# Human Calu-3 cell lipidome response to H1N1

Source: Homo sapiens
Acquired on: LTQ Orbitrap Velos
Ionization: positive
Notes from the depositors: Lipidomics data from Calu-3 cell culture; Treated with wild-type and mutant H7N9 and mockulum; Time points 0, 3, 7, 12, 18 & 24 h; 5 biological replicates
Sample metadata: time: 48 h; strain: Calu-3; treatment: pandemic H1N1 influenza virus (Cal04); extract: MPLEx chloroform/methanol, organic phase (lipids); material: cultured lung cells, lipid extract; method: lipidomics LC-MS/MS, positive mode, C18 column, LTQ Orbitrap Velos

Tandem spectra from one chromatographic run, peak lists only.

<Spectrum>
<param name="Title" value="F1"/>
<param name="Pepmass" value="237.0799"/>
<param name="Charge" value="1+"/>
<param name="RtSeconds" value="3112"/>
<mz_values>116.9665 118.9821 134.9768 152.9871 195.0333 237.0807</mz_values>
<intensity_values>100 1 10 3 73 2</intensity_values>
</Spectrum>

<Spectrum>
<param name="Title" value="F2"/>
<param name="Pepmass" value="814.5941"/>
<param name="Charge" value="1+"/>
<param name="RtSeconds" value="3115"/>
<mz_values>184.0516 208.0544 490.3765 629.5485 631.6119 716.4382 727.7953 729.6052 755.7673 796.7170</mz_values>
<intensity_values>92 8 7 13 13 11 16 18 30 100</intensity_values>
</Spectrum>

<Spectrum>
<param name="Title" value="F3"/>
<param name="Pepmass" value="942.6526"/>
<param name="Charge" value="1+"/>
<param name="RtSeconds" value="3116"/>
<mz_values>382.1885 779.6198 851.5194 882.4941 883.6265 898.6063 906.7979 910.4495 924.4661 925.5623</mz_values>
<intensity_values>32 41 27 64 30 35 27 30 100 46</intensity_values>
</Spectrum>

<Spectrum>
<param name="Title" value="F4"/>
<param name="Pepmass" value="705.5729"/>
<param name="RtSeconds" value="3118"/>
<mz_values>184.0226 185.0326 186.0923 687.6132</mz_values>
<intensity_values>100 22 8 12</intensity_values>
</Spectrum>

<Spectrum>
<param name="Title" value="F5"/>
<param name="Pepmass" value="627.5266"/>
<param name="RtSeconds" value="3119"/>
<mz_values>91.0530 95.0843 105.0684 109.0998 119.0839 123.1153 133.0993 203.1764 341.3003 627.5248</mz_values>
<intensity_values>15 28 10 16 19 9 15 19 100 66</intensity_values>
</Spectrum>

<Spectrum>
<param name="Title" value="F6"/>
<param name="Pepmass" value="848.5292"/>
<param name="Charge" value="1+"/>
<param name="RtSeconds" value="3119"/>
<mz_values>95.0844 102.0537 120.9646 124.0353 222.0107 341.3007 443.2469 463.2155 627.5250 649.5078</mz_values>
<intensity_values>2 5 42 14 100 6 2 2 2 7</intensity_values>
</Spectrum>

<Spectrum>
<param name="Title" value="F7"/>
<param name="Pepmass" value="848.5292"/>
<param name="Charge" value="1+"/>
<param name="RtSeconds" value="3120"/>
<mz_values>221.9529 341.2693 562.4233 564.4136 627.5759 649.5690 650.2300 747.5308 748.6106 789.7980</mz_values>
<intensity_values>100 1 2 2 15 72 1 83 1 2</intensity_values>
</Spectrum>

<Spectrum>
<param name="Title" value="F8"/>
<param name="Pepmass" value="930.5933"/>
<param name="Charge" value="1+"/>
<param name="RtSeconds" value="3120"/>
<mz_values>298.9834 301.1002 670.5676 870.7524 871.7296 894.7833 898.5435 911.9758 912.8971 913.7571</mz_values>
<intensity_values>35 37 44 22 24 19 22 34 100 36</intensity_values>
</Spectrum>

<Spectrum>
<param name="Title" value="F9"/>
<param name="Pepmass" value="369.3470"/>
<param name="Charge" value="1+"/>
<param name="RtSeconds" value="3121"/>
<mz_values>95.0844 109.0998 135.1150 147.1148 149.1304 161.1303 175.1457 243.2073 259.2384 369.3466</mz_values>
<intensity_values>6 8 13 16 7 17 8 6 7 100</intensity_values>
</Spectrum>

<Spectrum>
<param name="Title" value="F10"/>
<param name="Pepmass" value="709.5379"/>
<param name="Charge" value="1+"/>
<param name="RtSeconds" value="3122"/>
<mz_values>124.9981 184.0707 185.0743 186.0750 187.0785</mz_values>
<intensity_values>2 100 36 27 4</intensity_values>
</Spectrum>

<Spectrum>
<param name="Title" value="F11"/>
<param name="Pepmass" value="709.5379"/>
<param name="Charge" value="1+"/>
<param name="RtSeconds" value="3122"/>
<mz_values>184.0432 185.0233 186.0248 187.0212 470.4513 691.7046 692.4919</mz_values>
<intensity_values>100 45 31 4 1 2 1</intensity_values>
</Spectrum>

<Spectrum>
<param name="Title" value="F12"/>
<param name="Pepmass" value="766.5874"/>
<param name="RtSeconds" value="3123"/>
<mz_values>184.0263 583.6311 623.5827 624.7432 625.5582 649.4962 668.5992 707.5454 708.5887 748.6361</mz_values>
<intensity_values>21 11 6 11 100 6 6 58 24 4</intensity_values>
</Spectrum>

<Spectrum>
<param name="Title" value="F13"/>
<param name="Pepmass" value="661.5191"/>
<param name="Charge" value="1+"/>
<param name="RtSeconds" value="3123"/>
<mz_values>95.0844 97.0999 121.0994 135.1149 256.2598 264.2646 280.2595 502.4906 520.5005 600.4648</mz_values>
<intensity_values>4 4 5 4 3 65 26 100 56 2</intensity_values>
</Spectrum>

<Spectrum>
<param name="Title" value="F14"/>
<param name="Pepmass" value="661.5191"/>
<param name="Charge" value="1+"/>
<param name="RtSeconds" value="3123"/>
<mz_values>265.2956 299.2408 476.7226 520.5650 586.7155 587.6407 605.4139 626.4981 633.6323 653.1360</mz_values>
<intensity_values>67 41 33 68 41 39 100 31 39 53</intensity_values>
</Spectrum>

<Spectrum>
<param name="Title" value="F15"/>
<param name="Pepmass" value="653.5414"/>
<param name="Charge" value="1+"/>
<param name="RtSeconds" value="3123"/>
<mz_values>91.0531 93.0687 95.0843 105.0685 107.0841 109.0998 117.0682 119.0840 131.0837 133.0993</mz_values>
<intensity_values>89 50 100 67 30 48 32 62 39 41</intensity_values>
</Spectrum>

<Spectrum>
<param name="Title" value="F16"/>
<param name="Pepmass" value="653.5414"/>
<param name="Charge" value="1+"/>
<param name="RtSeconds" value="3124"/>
<mz_values>185.0560 199.1667 203.1367 267.1909 295.2721 313.2505 341.2816 367.3345 369.2669 635.5219</mz_values>
<intensity_values>9 7 11 12 14 7 100 39 31 8</intensity_values>
</Spectrum>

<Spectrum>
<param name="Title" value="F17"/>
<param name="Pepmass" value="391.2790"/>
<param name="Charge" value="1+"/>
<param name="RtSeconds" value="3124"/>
<mz_values>113.0847 261.2987 263.2420 279.2483 280.9857 285.1108 373.2323 374.2735</mz_values>
<intensity_values>10 16 26 34 32 30 63 100</intensity_values>
</Spectrum>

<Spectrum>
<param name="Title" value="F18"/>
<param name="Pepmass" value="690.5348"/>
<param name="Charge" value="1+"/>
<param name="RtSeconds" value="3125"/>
<mz_values>184.0221 186.0198 350.1198 435.3875 464.3820 507.5430 629.7892 655.4849 672.7551 673.8385</mz_values>
<intensity_values>100 2 2 1 2 2 3 3 8 6</intensity_values>
</Spectrum>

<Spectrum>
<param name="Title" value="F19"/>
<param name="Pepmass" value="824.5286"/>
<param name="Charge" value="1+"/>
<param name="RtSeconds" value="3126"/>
<mz_values>120.9645 124.0353 222.0106 223.0144 339.2847 367.3157 459.2422 487.2724 604.5300 626.5111</mz_values>
<intensity_values>38 7 100 10 28 28 19 16 12 9</intensity_values>
</Spectrum>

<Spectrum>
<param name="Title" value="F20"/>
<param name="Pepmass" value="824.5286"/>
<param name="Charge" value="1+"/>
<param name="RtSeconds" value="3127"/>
<mz_values>222.0295 367.3414 389.3152 459.3798 487.3690 724.5608 769.5690 805.1849 807.7113 808.5607</mz_values>
<intensity_values>39 15 10 100 75 40 28 10 42 13</intensity_values>
</Spectrum>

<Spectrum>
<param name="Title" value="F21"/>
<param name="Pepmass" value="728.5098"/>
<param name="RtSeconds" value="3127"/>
<mz_values>146.9799 184.0708 339.2853 413.2009 441.2321 523.4650 545.4464 668.4796 669.4377 728.5098</mz_values>
<intensity_values>100 24 2 2 3 47 86 3 67 45</intensity_values>
</Spectrum>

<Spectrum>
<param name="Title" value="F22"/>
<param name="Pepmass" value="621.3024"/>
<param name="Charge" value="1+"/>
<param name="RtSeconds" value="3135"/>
<mz_values>104.1057 215.1398 223.0484 271.2015 279.1107 335.1723 433.1477 453.1165 509.1774 621.3008</mz_values>
<intensity_values>32 9 11 21 16 12 23 12 26 100</intensity_values>
</Spectrum>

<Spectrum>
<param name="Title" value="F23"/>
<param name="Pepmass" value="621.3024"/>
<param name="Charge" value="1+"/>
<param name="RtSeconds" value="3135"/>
<mz_values>215.1189 241.1713 271.1676 335.2101 433.1342 453.1294 509.1860 565.2403 603.5264 604.5009</mz_values>
<intensity_values>6 8 12 18 30 5 31 100 6 5</intensity_values>
</Spectrum>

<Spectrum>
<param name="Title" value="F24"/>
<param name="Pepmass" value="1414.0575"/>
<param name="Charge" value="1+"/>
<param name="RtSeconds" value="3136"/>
<mz_values>706.5889 707.5680 708.5544 720.5710 721.5926 722.6052 889.5461 890.6377 1354.0840 1355.0670</mz_values>
<intensity_values>84 100 31 13 16 4 5 9 4 4</intensity_values>
</Spectrum>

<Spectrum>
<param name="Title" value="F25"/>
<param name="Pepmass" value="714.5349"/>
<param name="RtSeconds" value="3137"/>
<mz_values>183.9883 444.3052 452.3812 502.4302 573.5074 654.4659 655.5929 696.0930 696.7784 697.5308</mz_values>
<intensity_values>100 4 2 3 55 11 6 2 5 3</intensity_values>
</Spectrum>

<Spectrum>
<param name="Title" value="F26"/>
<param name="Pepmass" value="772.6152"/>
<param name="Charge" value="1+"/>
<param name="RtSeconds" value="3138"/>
<mz_values>184.1275 436.3852 490.7241 523.7883 554.6868 555.4523 601.2811 713.6582 714.3428 716.3619</mz_values>
<intensity_values>100 8 7 19 10 10 6 15 7 11</intensity_values>
</Spectrum>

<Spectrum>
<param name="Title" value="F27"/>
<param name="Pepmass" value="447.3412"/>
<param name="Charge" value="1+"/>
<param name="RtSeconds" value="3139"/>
<mz_values>141.1885 255.0897 289.1695 307.2437 321.1808 387.3584 397.4360 405.2658 429.5188 431.1030</mz_values>
<intensity_values>75 17 100 15 11 13 11 11 44 54</intensity_values>
</Spectrum>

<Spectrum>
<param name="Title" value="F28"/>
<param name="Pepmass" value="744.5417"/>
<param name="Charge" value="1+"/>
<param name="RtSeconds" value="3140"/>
<mz_values>184.0313 184.9985 461.2903 463.3227 474.4412 504.7301 621.6041 685.6184 686.4595 727.6401</mz_values>
<intensity_values>100 3 2 1 1 2 3 12 14 2</intensity_values>
</Spectrum>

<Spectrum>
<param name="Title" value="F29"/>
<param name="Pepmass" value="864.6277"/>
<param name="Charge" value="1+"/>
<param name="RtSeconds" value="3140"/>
<mz_values>476.4128 522.6567 540.6732 679.4899 799.7568 804.6584 805.7594 806.6047 846.7188 854.9309</mz_values>
<intensity_values>3 9 100 12 5 6 16 9 14 3</intensity_values>
</Spectrum>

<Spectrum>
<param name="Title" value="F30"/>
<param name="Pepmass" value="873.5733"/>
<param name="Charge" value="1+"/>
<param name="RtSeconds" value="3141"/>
<mz_values>184.0705 185.0746 264.2678 283.0154 284.0165 402.0729 567.3965 786.4076 820.8518 868.8546</mz_values>
<intensity_values>100 11 5 19 5 4 4 4 4 4</intensity_values>
</Spectrum>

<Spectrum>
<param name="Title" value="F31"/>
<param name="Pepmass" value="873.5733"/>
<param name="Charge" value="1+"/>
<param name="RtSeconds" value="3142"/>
<mz_values>283.0675 531.3125 589.7971 590.6508 591.5902 613.6863 688.7614 786.5635 814.4738 855.7222</mz_values>
<intensity_values>24 13 31 21 69 100 17 15 13 31</intensity_values>
</Spectrum>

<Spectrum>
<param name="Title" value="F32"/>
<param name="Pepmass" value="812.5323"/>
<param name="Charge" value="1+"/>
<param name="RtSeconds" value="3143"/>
<mz_values>120.9646 124.9986 184.0706 207.9951 208.9995 209.9994 269.2249 341.3011 605.5366 627.5233</mz_values>
<intensity_values>5 2 100 27 2 2 2 9 6 12</intensity_values>
</Spectrum>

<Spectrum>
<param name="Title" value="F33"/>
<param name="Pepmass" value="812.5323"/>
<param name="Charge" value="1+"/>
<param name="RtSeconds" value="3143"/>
<mz_values>184.0381 207.9066 385.3674 605.5300 627.5551 714.6567 725.5505 752.5967 753.5543 794.6561</mz_values>
<intensity_values>32 14 9 19 100 35 16 9 30 76</intensity_values>
</Spectrum>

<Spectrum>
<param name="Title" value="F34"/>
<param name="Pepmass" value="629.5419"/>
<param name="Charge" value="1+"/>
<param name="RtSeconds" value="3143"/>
<mz_values>93.0687 95.0843 97.0999 107.0841 109.0997 121.0995 123.1152 135.1149 341.3004 629.5413</mz_values>
<intensity_values>43 100 34 43 61 51 31 31 92 88</intensity_values>
</Spectrum>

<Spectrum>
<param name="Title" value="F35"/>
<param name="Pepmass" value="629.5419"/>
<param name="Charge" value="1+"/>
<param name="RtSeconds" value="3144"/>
<mz_values>267.2718 271.2173 273.2267 289.1965 339.2585 341.2922 342.2910 343.2971 345.2181 395.2236</mz_values>
<intensity_values>2 7 2 2 11 100 8 5 9 2</intensity_values>
</Spectrum>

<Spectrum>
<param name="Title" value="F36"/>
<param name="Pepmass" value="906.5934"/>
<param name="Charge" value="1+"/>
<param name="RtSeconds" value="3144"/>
<mz_values>218.9910 664.5601 721.6012 744.6038 819.9795 846.6245 847.6691 848.4983 888.5511 889.6490</mz_values>
<intensity_values>11 13 12 49 11 11 100 21 39 22</intensity_values>
</Spectrum>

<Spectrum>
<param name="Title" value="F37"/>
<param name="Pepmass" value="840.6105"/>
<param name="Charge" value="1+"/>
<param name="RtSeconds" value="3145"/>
<mz_values>184.1291 208.0053 627.9106 655.6958 657.7708 755.6066 781.5375 797.1985 822.7784 823.8123</mz_values>
<intensity_values>45 16 20 100 15 33 47 20 71 37</intensity_values>
</Spectrum>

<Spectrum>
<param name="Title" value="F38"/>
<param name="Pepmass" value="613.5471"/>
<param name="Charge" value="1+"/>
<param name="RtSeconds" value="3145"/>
<mz_values>91.0531 93.0688 95.0843 119.0840 255.2281 256.2314 283.2590 284.2621 520.5012 521.5035</mz_values>
<intensity_values>65 19 24 25 100 75 100 88 37 32</intensity_values>
</Spectrum>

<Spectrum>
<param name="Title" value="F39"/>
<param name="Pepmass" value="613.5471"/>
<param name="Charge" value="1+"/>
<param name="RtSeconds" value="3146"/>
<mz_values>171.1762 203.1313 253.3124 255.2719 256.2652 269.1869 271.3292 283.3181 284.3187 287.3022</mz_values>
<intensity_values>16 49 15 25 19 100 24 15 26 34</intensity_values>
</Spectrum>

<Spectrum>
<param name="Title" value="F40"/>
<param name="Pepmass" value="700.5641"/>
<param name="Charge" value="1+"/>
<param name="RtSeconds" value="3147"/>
<mz_values>184.0706 252.2652 256.2590 264.2647 282.2751 337.2677 419.4130 502.4933 511.5532 520.5039</mz_values>
<intensity_values>17 8 3 100 13 3 1 4 1 5</intensity_values>
</Spectrum>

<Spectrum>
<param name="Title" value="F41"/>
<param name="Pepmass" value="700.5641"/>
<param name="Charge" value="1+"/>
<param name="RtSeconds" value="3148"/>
<mz_values>364.3952 448.9635 520.5192 538.6400 559.4783 628.6402 641.5971 682.6664 683.7704 684.9770</mz_values>
<intensity_values>4 3 17 14 5 3 9 100 8 4</intensity_values>
</Spectrum>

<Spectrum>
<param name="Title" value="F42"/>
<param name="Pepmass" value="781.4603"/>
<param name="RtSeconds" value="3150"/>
<mz_values>357.4001 422.3648 600.9094 601.7195 619.6770 657.8168 699.8082 722.7302 762.8087 763.9028</mz_values>
<intensity_values>13 15 14 100 75 26 19 17 27 16</intensity_values>
</Spectrum>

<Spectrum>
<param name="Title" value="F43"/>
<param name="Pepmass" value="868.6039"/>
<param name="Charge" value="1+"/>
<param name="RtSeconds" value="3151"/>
<mz_values>184.0800 586.5399 611.8269 661.8555 683.6406 685.4979 770.6414 808.6927 809.6147 850.8201</mz_values>
<intensity_values>49 45 100 41 83 57 49 44 81 83</intensity_values>
</Spectrum>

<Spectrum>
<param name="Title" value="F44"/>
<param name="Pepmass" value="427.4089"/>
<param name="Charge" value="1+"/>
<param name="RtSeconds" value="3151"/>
<mz_values>97.1000 101.0585 111.0425 111.1156 129.0528 139.1095 147.0643 179.2306 185.1146 324.3249</mz_values>
<intensity_values>10 71 100 9 71 10 5 5 10 5</intensity_values>
</Spectrum>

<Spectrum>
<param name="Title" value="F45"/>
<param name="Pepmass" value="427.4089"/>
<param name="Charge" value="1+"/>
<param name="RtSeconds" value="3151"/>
<mz_values>97.0822 185.0943 269.2667 287.7838 297.3203 299.3368 315.2169 356.2269 397.0718 409.3515</mz_values>
<intensity_values>100 48 62 44 51 92 70 78 99 82</intensity_values>
</Spectrum>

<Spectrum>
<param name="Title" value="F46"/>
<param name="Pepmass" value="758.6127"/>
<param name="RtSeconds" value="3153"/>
<mz_values>184.0123 184.9964 280.9960 520.5618 538.5379 682.5886 683.2789 698.5618 699.8475 700.6262</mz_values>
<intensity_values>73 8 3 11 9 100 3 4 10 85</intensity_values>
</Spectrum>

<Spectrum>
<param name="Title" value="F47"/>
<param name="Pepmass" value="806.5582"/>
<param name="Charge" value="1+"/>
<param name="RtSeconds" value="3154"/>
<mz_values>184.0209 588.6268 623.6323 626.7467 628.4382 644.6936 719.4080 747.5094 750.7740 788.6254</mz_values>
<intensity_values>100 2 4 9 4 7 3 20 2 3</intensity_values>
</Spectrum>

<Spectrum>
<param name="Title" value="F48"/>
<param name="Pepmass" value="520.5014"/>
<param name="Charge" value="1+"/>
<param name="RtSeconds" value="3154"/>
<mz_values>121.0996 252.2649 256.2602 264.2646 280.2596 282.2749 502.4915 520.4992</mz_values>
<intensity_values>1 12 2 100 1 19 3 4</intensity_values>
</Spectrum>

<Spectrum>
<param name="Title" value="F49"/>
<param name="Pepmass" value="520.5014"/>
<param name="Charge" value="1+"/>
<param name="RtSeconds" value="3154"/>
<mz_values>120.9872 184.1672 252.2811 264.2477 265.1083 282.2989 490.7223 505.2819 507.3769</mz_values>
<intensity_values>1 6 2 100 1 27 9 2 2</intensity_values>
</Spectrum>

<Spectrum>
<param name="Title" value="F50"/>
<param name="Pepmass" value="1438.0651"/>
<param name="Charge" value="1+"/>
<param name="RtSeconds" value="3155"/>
<mz_values>705.6716 706.6030 720.6365 732.6177 733.6289 746.6642 889.6498 915.6327 916.6627 1379.0864</mz_values>
<intensity_values>6 87 12 100 6 16 6 14 4 5</intensity_values>
</Spectrum>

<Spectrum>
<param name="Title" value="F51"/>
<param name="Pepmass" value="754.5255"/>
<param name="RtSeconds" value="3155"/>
<mz_values>146.9796 184.0705 413.2007 439.2160 441.2318 467.2473 549.4798 571.4608 695.4520 754.5249</mz_values>
<intensity_values>86 15 2 1 1 2 42 100 68 44</intensity_values>
</Spectrum>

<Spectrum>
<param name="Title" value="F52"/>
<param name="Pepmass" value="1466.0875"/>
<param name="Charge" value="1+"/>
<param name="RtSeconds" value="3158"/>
<mz_values>732.6213 733.5848 734.5432 746.6044 747.6074 748.7249 915.6395 916.6729 1406.0265 1407.0781</mz_values>
<intensity_values>87 100 22 13 16 3 5 6 4 3</intensity_values>
</Spectrum>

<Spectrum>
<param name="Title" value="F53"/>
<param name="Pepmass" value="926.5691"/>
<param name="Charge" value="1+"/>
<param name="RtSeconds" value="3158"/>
<mz_values>282.9829 299.0349 345.2746 560.4216 644.6486 666.6166 667.6046 732.7139 783.6958 908.8256</mz_values>
<intensity_values>25 24 23 26 27 75 28 100 23 63</intensity_values>
</Spectrum>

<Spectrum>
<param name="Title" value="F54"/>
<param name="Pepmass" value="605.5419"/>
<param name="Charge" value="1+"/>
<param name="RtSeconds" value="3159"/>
<mz_values>93.0687 95.0844 97.1000 107.0842 109.0998 111.1154 121.0996 123.1152 135.1150 149.1303</mz_values>
<intensity_values>14 100 43 12 66 18 28 28 26 13</intensity_values>
</Spectrum>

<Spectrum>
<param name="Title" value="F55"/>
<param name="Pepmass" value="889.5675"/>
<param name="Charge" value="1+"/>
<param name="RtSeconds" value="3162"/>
<mz_values>283.0405 283.9307 594.6240 607.6032 628.6240 629.7606 803.1892 830.9437 833.6715 871.6102</mz_values>
<intensity_values>100 30 21 39 20 50 15 18 18 46</intensity_values>
</Spectrum>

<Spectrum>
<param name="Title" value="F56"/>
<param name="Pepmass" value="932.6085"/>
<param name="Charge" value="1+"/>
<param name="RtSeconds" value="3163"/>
<mz_values>307.3340 484.1318 548.5806 732.5825 854.7109 858.7213 872.5708 873.8025 874.7063 915.3542</mz_values>
<intensity_values>30 24 28 33 21 19 24 41 85 100</intensity_values>
</Spectrum>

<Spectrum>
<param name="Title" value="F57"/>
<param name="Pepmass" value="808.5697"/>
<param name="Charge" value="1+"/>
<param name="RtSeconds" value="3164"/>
<mz_values>183.9974 185.0574 186.0563 482.4470 546.4836 625.5266 749.4987 766.6729 790.8201 800.2255</mz_values>
<intensity_values>100 11 3 3 2 6 11 3 2 2</intensity_values>
</Spectrum>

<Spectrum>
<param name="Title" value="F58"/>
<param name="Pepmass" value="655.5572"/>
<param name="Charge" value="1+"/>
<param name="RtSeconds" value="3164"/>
<mz_values>91.0531 93.0687 95.0843 97.1000 105.0685 109.0998 119.0840 133.0993 203.1763 655.5563</mz_values>
<intensity_values>44 35 78 28 47 53 53 41 27 100</intensity_values>
</Spectrum>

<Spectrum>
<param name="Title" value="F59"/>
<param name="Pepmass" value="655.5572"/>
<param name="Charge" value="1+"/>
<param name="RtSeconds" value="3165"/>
<mz_values>201.1582 203.1276 215.1047 267.2118 297.2472 315.2491 341.3022 353.3194 371.2878 581.6799</mz_values>
<intensity_values>16 26 17 14 23 16 75 13 100 10</intensity_values>
</Spectrum>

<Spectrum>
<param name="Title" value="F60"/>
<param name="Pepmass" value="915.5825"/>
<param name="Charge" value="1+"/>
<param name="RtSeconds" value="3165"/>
<mz_values>104.1055 145.0991 184.0704 297.2538 315.2629 341.3007 371.2885 389.2993 655.5583 835.1341</mz_values>
<intensity_values>4 3 100 5 15 22 23 4 12 3</intensity_values>
</Spectrum>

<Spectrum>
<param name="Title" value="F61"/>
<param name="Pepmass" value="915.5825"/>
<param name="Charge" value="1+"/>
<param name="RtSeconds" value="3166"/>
<mz_values>297.3079 341.2947 371.3507 583.4218 655.5293 656.9921 660.4232 732.6482 856.8700 897.7985</mz_values>
<intensity_values>4 3 16 3 100 4 3 4 3 13</intensity_values>
</Spectrum>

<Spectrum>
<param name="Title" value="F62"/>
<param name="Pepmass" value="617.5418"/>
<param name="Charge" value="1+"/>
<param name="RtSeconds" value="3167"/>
<mz_values>95.0844 97.0637 97.1000 109.0998 111.1154 121.0996 123.1152 161.1303 341.3005 617.5411</mz_values>
<intensity_values>72 15 22 45 15 19 23 17 100 44</intensity_values>
</Spectrum>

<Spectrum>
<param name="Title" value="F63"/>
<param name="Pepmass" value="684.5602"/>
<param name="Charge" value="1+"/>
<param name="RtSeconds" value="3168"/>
<mz_values>252.2652 253.2687 264.2650 265.2685 266.2717 282.2753 283.2786 504.5011 506.5126 522.5084</mz_values>
<intensity_values>10 12 93 100 34 10 12 4 6 5</intensity_values>
</Spectrum>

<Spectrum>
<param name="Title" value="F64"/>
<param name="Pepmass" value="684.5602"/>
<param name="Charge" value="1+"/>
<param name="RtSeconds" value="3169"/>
<mz_values>264.2412 265.2173 266.2440 429.1969 502.5745 504.5151 505.5320 506.5613 521.5726 522.5722</mz_values>
<intensity_values>55 56 21 11 25 100 9 18 17 32</intensity_values>
</Spectrum>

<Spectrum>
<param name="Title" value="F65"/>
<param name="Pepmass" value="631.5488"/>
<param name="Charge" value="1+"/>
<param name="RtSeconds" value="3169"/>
<mz_values>93.0687 95.0843 96.0877 97.0999 107.0842 109.0997 121.0995 135.1148 342.3037 343.3060</mz_values>
<intensity_values>65 100 29 42 50 66 56 28 46 29</intensity_values>
</Spectrum>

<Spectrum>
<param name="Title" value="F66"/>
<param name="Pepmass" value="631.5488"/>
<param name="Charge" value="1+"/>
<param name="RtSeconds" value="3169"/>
<mz_values>265.3022 271.2356 293.2462 341.3759 342.2753 343.3854 389.3898 507.6607 613.4691 621.0758</mz_values>
<intensity_values>6 10 7 47 100 49 4 4 4 4</intensity_values>
</Spectrum>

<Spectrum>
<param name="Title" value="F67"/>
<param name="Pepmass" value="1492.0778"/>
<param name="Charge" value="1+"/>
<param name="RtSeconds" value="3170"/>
<mz_values>705.8337 732.6118 733.5938 734.5891 746.6682 747.6332 759.6979 760.6333 761.6951 774.7029</mz_values>
<intensity_values>9 88 53 7 17 9 14 100 45 11</intensity_values>
</Spectrum>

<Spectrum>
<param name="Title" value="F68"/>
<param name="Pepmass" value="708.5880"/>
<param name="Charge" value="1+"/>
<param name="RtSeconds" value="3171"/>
<mz_values>124.9982 184.0707 185.0743 186.0750 187.0787</mz_values>
<intensity_values>3 100 31 20 2</intensity_values>
</Spectrum>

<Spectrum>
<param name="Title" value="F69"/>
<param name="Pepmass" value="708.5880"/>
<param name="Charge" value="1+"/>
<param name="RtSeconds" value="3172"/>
<mz_values>184.0012 184.9885 185.9646 187.0551 563.6477 649.1573 652.4196 690.6459 691.4490</mz_values>
<intensity_values>100 36 27 2 1 1 1 6 4</intensity_values>
</Spectrum>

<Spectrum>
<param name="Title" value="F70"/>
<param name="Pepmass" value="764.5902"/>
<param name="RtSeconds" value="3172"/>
<mz_values>184.0313 524.3640 526.4390 579.6329 623.5481 624.1796 666.6013 705.6373 706.5670 746.6389</mz_values>
<intensity_values>67 7 2 6 100 2 19 4 7 4</intensity_values>
</Spectrum>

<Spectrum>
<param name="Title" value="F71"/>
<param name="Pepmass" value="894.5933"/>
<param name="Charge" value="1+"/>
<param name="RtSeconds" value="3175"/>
<mz_values>334.2496 679.3707 687.7004 708.3701 779.7516 791.5308 796.7191 834.5342 876.9492 877.7239</mz_values>
<intensity_values>39 41 76 76 62 100 55 50 80 96</intensity_values>
</Spectrum>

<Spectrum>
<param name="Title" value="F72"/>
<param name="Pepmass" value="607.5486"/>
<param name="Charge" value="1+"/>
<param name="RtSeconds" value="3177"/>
<mz_values>95.0844 96.0877 97.1000 109.0998 110.1031 111.1154 121.0995 123.1153 135.1150 607.5482</mz_values>
<intensity_values>45 20 22 31 14 14 17 14 15 100</intensity_values>
</Spectrum>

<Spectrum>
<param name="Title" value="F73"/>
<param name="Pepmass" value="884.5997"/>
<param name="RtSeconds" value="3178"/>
<mz_values>184.0231 508.7212 522.4841 543.4849 719.6074 794.6984 806.4397 824.7625 866.6915 867.9712</mz_values>
<intensity_values>100 21 13 12 15 23 14 33 61 19</intensity_values>
</Spectrum>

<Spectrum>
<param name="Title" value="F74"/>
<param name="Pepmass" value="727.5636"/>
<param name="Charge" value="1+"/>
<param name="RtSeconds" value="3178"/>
<mz_values>146.9797 522.5164 543.4904 544.4981 668.4891 727.5610</mz_values>
<intensity_values>37 10 1 100 53 4</intensity_values>
</Spectrum>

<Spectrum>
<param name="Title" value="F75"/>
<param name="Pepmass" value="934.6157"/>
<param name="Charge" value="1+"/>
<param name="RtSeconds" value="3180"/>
<mz_values>287.1177 629.5599 652.3059 733.6416 874.6256 875.7664 889.4688 898.7125 916.5590 917.5205</mz_values>
<intensity_values>7 100 7 10 9 31 11 8 11 23</intensity_values>
</Spectrum>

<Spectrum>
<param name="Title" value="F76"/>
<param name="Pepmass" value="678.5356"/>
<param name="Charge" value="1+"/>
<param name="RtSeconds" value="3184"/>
<mz_values>184.0154 311.3524 351.3224 468.4262 482.5406 580.3880 619.5316 620.4517 660.8126 661.4929</mz_values>
<intensity_values>100 3 1 2 2 2 1 2 3 10</intensity_values>
</Spectrum>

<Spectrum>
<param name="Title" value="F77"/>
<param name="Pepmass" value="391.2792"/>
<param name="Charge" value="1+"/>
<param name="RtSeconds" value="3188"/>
<mz_values>237.1426 265.1573 331.1521 348.2248 373.0807 375.0229</mz_values>
<intensity_values>21 34 22 12 100 36</intensity_values>
</Spectrum>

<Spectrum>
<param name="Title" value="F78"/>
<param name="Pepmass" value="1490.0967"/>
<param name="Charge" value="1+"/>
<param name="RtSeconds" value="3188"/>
<mz_values>732.6107 733.6434 746.6279 756.7065 757.8308 758.6585 772.6406 915.7389 941.7424 1431.1248</mz_values>
<intensity_values>93 5 16 4 6 100 14 5 6 7</intensity_values>
</Spectrum>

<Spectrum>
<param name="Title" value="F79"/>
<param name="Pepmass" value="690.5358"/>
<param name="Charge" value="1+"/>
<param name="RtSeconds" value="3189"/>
<mz_values>183.9621 185.1475 267.0898 349.1693 351.0970 373.1627 482.4355 630.7112 631.4326 672.7325</mz_values>
<intensity_values>100 3 3 3 8 2 2 3 8 6</intensity_values>
</Spectrum>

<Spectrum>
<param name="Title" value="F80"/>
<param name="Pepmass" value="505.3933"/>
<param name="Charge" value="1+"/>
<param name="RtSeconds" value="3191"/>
<mz_values>257.2310 267.2834 281.2419 328.3317 361.4039 446.1135 447.0325 463.0838 488.5820</mz_values>
<intensity_values>66 71 77 50 54 27 46 98 100</intensity_values>
</Spectrum>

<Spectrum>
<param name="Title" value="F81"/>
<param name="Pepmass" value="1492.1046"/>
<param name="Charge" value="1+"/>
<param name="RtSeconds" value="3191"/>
<mz_values>732.5950 733.6000 734.6120 746.6064 747.5807 758.6262 759.5865 760.5848 772.6119 773.6420</mz_values>
<intensity_values>88 94 18 12 15 78 100 29 12 14</intensity_values>
</Spectrum>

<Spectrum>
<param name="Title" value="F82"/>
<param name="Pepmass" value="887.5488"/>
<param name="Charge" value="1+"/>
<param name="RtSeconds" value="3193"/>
<mz_values>95.0843 109.0997 184.0705 203.0495 265.0045 265.2488 283.0149 605.5416 627.5230 645.5334</mz_values>
<intensity_values>2 1 10 2 4 2 100 21 3 1</intensity_values>
</Spectrum>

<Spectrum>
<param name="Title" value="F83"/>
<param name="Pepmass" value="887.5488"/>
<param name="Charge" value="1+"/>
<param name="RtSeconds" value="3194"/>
<mz_values>184.1424 264.9512 282.9138 443.3792 603.4304 605.6625 623.3970 627.5502 645.6586 869.6960</mz_values>
<intensity_values>2 3 100 1 3 41 1 39 5 2</intensity_values>
</Spectrum>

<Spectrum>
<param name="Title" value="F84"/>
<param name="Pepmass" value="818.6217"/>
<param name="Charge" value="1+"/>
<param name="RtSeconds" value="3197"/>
<mz_values>184.0744 605.7112 633.5776 635.5798 651.7418 676.4290 740.5708 759.8103 800.6505 804.6034</mz_values>
<intensity_values>78 53 62 31 19 30 31 100 67 31</intensity_values>
</Spectrum>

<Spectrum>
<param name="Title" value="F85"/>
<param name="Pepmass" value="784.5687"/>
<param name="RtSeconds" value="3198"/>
<mz_values>184.0023 184.9876 186.0287 441.2683 501.1153 505.2249 512.4720 726.4824 742.5103 762.1846</mz_values>
<intensity_values>100 25 6 3 3 3 3 3 3 4</intensity_values>
</Spectrum>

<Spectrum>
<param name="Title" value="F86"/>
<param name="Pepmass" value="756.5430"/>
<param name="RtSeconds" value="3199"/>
<mz_values>183.9951 551.4281 571.6823 572.5786 573.6115 615.7897 618.8107 695.5594 696.6321 697.5598</mz_values>
<intensity_values>35 4 9 11 17 3 3 4 49 100</intensity_values>
</Spectrum>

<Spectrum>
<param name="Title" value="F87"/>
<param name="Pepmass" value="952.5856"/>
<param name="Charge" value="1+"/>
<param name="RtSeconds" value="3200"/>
<mz_values>325.1657 610.2930 628.6729 692.3862 755.5514 758.7954 874.5507 892.8163 893.8909 934.6580</mz_values>
<intensity_values>32 38 61 100 39 32 31 49 66 94</intensity_values>
</Spectrum>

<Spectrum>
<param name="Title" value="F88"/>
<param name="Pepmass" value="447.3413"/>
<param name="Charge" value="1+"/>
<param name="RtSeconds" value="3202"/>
<mz_values>141.1598 173.1235 289.1473 307.2092 397.4609 403.4186 411.3946 419.4293 429.4296 431.1924</mz_values>
<intensity_values>72 5 100 46 5 6 3 9 37 43</intensity_values>
</Spectrum>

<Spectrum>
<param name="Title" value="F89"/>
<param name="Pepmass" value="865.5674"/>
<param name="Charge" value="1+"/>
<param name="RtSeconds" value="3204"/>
<mz_values>680.6737 682.3807 683.2493 729.1780 780.6821 806.7593 821.4343 829.5205 846.3392 847.4567</mz_values>
<intensity_values>9 9 8 9 100 9 16 10 15 14</intensity_values>
</Spectrum>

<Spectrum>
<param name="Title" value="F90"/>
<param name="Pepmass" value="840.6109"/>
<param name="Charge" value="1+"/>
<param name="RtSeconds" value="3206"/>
<mz_values>476.3952 504.3604 627.6628 655.6960 699.6631 755.6619 780.9618 781.8927 822.7411 823.7651</mz_values>
<intensity_values>51 32 57 100 51 78 72 35 68 34</intensity_values>
</Spectrum>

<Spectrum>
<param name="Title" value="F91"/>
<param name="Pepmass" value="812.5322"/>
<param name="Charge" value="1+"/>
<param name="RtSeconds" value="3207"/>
<mz_values>184.0394 208.0179 472.2910 482.7809 589.6212 627.5819 676.6674 725.7076 753.5964 798.7772</mz_values>
<intensity_values>47 7 11 21 16 12 10 28 100 18</intensity_values>
</Spectrum>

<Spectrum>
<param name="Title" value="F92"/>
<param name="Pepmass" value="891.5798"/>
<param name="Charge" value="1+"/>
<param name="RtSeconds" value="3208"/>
<mz_values>478.3333 605.3706 631.6655 715.7246 802.7224 831.5034 832.6415 835.5941 873.7520 874.7411</mz_values>
<intensity_values>27 29 100 28 30 82 50 45 80 28</intensity_values>
</Spectrum>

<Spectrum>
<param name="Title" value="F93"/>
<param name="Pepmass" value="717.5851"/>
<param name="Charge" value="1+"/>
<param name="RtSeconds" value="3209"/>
<mz_values>153.0228 184.0394 184.9229 186.1308 276.2454 389.9586 675.4907 676.5433 682.8040 700.7513</mz_values>
<intensity_values>2 100 6 3 3 2 2 2 2 11</intensity_values>
</Spectrum>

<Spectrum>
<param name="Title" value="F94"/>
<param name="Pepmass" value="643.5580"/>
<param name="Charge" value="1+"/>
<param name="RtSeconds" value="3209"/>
<mz_values>93.0687 95.0844 97.1000 107.0842 109.0998 121.0996 123.1152 135.1150 191.1767 643.5563</mz_values>
<intensity_values>32 46 17 24 32 27 17 19 18 100</intensity_values>
</Spectrum>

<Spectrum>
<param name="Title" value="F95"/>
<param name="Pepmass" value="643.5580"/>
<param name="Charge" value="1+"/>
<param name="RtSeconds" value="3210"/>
<mz_values>145.1132 191.1010 267.1423 285.2170 303.2013 323.2722 341.2755 359.2786 569.5505 587.6049</mz_values>
<intensity_values>9 18 14 45 19 7 71 100 10 8</intensity_values>
</Spectrum>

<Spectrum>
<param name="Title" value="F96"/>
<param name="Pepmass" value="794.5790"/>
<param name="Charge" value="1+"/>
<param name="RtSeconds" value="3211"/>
<mz_values>184.0451 478.2432 479.2756 512.2950 538.2793 589.6992 602.3303 611.4742 735.7517 776.9008</mz_values>
<intensity_values>100 10 11 15 11 12 9 39 17 13</intensity_values>
</Spectrum>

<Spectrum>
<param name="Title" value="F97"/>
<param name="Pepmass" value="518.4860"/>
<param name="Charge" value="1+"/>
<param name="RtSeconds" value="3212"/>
<mz_values>250.2496 256.2602 262.2492 280.2598 500.4749 518.4875</mz_values>
<intensity_values>12 2 100 19 1 2</intensity_values>
</Spectrum>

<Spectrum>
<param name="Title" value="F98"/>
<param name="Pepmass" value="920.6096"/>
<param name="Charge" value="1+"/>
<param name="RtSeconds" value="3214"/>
<mz_values>523.3584 735.6129 747.7341 802.4076 844.8567 861.6681 862.7509 902.8191 903.4271 904.1477</mz_values>
<intensity_values>49 50 23 42 27 55 58 100 27 63</intensity_values>
</Spectrum>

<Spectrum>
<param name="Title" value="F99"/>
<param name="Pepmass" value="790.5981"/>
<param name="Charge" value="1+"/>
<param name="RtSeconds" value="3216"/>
<mz_values>184.0508 184.9452 521.1542 592.5162 610.7839 612.7919 692.6743 730.5659 731.3459 772.6023</mz_values>
<intensity_values>100 6 3 18 6 13 7 7 38 7</intensity_values>
</Spectrum>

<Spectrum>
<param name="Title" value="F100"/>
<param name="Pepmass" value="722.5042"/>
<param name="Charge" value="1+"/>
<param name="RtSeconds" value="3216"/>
<mz_values>91.0532 93.0688 119.0841 129.0530 131.0839 184.0708 185.0744 266.2806 359.2537 364.2567</mz_values>
<intensity_values>12 12 13 12 15 100 20 20 64 29</intensity_values>
</Spectrum>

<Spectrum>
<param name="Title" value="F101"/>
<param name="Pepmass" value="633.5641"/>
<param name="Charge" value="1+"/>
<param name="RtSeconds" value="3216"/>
<mz_values>95.0843 96.0877 97.0999 109.0997 110.1031 121.0994 123.1152 124.1185 135.1149 633.5633</mz_values>
<intensity_values>49 17 14 30 12 12 16 8 8 100</intensity_values>
</Spectrum>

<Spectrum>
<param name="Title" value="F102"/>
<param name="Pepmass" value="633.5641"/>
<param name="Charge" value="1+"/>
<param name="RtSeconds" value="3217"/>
<mz_values>265.2744 274.3061 291.2639 292.2311 293.3034 347.2429 348.3247 349.2893 559.6075 577.6132</mz_values>
<intensity_values>24 20 46 66 41 50 100 82 43 21</intensity_values>
</Spectrum>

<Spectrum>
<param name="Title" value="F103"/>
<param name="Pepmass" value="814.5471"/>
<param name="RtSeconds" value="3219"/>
<mz_values>558.4824 631.6117 633.3662 646.4327 673.8336 755.5165 771.6670 796.5287 797.6353 804.9978</mz_values>
<intensity_values>8 14 7 8 9 100 18 13 11 21</intensity_values>
</Spectrum>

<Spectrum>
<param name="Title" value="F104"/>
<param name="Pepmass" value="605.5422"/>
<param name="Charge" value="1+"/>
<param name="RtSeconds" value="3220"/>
<mz_values>95.0843 97.0999 109.0998 111.1153 121.0995 123.1152 135.1149 149.1303 265.2488 605.5417</mz_values>
<intensity_values>51 25 36 13 14 16 16 9 20 100</intensity_values>
</Spectrum>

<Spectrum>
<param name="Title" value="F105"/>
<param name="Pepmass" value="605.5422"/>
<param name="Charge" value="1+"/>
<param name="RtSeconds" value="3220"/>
<mz_values>135.0360 151.0737 165.1918 247.2335 249.2266 265.2168 267.2484 321.2558 341.3429 531.5513</mz_values>
<intensity_values>5 5 7 26 6 100 39 35 11 21</intensity_values>
</Spectrum>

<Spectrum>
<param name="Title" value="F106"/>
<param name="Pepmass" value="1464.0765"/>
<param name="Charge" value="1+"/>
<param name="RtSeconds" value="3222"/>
<mz_values>704.6557 705.6024 706.5675 732.5449 746.5853 758.5845 759.6625 772.6359 941.6437 942.6680</mz_values>
<intensity_values>11 31 47 100 15 82 26 11 34 20</intensity_values>
</Spectrum>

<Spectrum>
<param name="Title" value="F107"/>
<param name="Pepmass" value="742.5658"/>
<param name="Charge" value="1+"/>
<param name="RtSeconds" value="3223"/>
<mz_values>183.9990 303.2689 304.2689 419.3876 477.4944 559.7032 605.4567 606.6040 683.5358 697.5881</mz_values>
<intensity_values>100 2 3 3 2 5 5 2 32 3</intensity_values>
</Spectrum>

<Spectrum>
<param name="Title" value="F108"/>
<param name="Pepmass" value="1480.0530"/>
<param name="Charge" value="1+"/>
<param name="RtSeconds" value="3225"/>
<mz_values>720.5771 721.5920 722.6974 734.7561 746.6594 758.6068 759.6520 760.6476 772.7724 773.7592</mz_values>
<intensity_values>86 75 19 14 15 100 98 29 20 14</intensity_values>
</Spectrum>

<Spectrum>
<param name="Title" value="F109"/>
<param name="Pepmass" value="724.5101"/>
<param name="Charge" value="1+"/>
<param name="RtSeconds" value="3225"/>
<mz_values>91.0531 129.0528 184.0705 266.2806 267.2837 359.2533 360.2561 361.2599 364.2551 365.2598</mz_values>
<intensity_values>42 38 40 44 45 55 100 71 40 37</intensity_values>
</Spectrum>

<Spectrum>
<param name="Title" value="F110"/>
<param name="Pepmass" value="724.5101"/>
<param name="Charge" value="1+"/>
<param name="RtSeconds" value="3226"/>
<mz_values>359.3089 360.3157 361.3550 364.2536 365.3420 366.2388 598.6246 599.5684 706.4073 707.5145</mz_values>
<intensity_values>11 45 44 100 96 54 12 11 59 10</intensity_values>
</Spectrum>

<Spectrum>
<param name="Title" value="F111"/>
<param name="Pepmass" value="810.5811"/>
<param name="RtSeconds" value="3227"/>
<mz_values>184.1159 185.1771 546.4672 572.4614 603.5763 611.7260 627.4443 723.7808 751.5244 793.4438</mz_values>
<intensity_values>100 9 7 15 7 13 7 9 9 14</intensity_values>
</Spectrum>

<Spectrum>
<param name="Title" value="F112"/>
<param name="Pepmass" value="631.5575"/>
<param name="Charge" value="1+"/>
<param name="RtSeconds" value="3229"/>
<mz_values>95.0843 97.0999 107.0842 109.0998 111.1154 121.0995 123.1152 135.1149 137.1306 631.5566</mz_values>
<intensity_values>67 22 9 43 11 15 24 13 11 100</intensity_values>
</Spectrum>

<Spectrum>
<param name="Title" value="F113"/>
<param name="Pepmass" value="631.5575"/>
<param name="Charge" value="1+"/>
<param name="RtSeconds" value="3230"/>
<mz_values>147.1207 175.1956 177.1568 267.1910 273.2111 291.2227 329.2273 341.2561 347.3324 557.4938</mz_values>
<intensity_values>14 19 16 41 41 36 14 61 100 18</intensity_values>
</Spectrum>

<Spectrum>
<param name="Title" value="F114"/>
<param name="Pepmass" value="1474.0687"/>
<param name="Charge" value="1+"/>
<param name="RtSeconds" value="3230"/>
<mz_values>714.5135 715.6388 716.6127 732.6565 742.7356 758.5714 759.6152 772.7030 941.7603 1415.0952</mz_values>
<intensity_values>8 9 77 6 7 100 13 11 6 6</intensity_values>
</Spectrum>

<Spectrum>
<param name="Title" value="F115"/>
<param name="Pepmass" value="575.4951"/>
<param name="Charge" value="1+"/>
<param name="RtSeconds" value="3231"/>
<mz_values>93.0687 95.0844 97.1000 109.0998 111.1154 121.0996 123.1152 135.1149 149.1303 575.4952</mz_values>
<intensity_values>29 100 54 59 28 84 33 83 36 79</intensity_values>
</Spectrum>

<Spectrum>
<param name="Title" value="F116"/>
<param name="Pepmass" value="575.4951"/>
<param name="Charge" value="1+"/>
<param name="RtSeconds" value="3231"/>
<mz_values>149.1593 201.2331 219.1973 237.0927 265.2567 293.3083 319.2835 351.1153 406.3481 511.5402</mz_values>
<intensity_values>26 12 18 93 100 29 34 14 11 12</intensity_values>
</Spectrum>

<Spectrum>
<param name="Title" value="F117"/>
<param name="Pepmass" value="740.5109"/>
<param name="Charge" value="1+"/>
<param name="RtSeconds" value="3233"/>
<mz_values>95.0843 109.0998 119.0840 133.0994 184.0706 203.1764 239.2333 313.2693 330.2747 599.4943</mz_values>
<intensity_values>10 6 8 6 100 11 7 66 6 75</intensity_values>
</Spectrum>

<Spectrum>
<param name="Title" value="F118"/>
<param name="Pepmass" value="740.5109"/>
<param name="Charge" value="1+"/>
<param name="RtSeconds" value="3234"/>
<mz_values>184.0547 309.3207 408.2193 598.5869 599.5670 680.5560 681.6320 696.5525 697.5782 721.6650</mz_values>
<intensity_values>71 5 5 7 100 16 16 16 33 8</intensity_values>
</Spectrum>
